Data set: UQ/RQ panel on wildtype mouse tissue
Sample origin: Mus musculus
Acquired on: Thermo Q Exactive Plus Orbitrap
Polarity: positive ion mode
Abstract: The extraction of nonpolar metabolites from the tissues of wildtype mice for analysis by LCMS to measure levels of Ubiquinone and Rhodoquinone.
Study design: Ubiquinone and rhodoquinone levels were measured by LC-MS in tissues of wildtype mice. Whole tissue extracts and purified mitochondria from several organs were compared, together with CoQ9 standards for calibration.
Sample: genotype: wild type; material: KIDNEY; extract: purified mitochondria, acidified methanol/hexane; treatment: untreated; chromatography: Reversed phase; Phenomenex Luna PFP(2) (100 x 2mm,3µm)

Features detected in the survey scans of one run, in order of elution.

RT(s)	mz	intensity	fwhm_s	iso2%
585	804.026	1.2e5	3	-
585	905.447	1.2e5	2	-
585	856.444	1.2e5	1	-
585	840.454	1.1e5	2	-
585	896.489	1.1e5	2	-
585	868.985	1.1e5	2	-
585	844.955	1.1e5	1	-
585	926.471	1.0e5	3	-
585	916.444	1.0e5	5	-
585	818.004	9.9e4	1	-
585	883.975	9.2e4	1	-
585	862.966	9.1e4	3	-
585	800.019	7.0e4	1	-
585	928.450	6.6e4	1	-
585	782.000	6.4e4	3	-
585	602.201	5.9e4	3	-
585	790.235	5.9e4	3	-
585	934.947	5.3e4	1	-
585	886.981	5.3e4	1	-
585	710.511	3.4e4	6	-
585	798.580	1.0e5	2	-
585	927.497	8.5e4	1	-
585	814.003	8.4e4	1	-
585	851.972	7.5e4	2	-
585	821.017	6.2e4	1	-
585	783.987	6.1e4	1	-
585	929.466	5.0e4	1	-
585	759.434	4.3e4	4	-
585	994.395	3.6e4	1	-
585	931.467	8.5e4	2	-
585	711.509	3.3e4	2	-
585	912.518	9.9e4	1	-
585	798.442	9.8e4	3	-
585	808.003	5.7e4	2	-
585	636.388	4.5e4	7	-
585	873.714	4.3e4	7	-
585	800.029	3.9e4	2	-
585	790.049	3.5e4	1	-
585	818.020	5.1e4	1	-
585	841.993	5.1e4	1	-
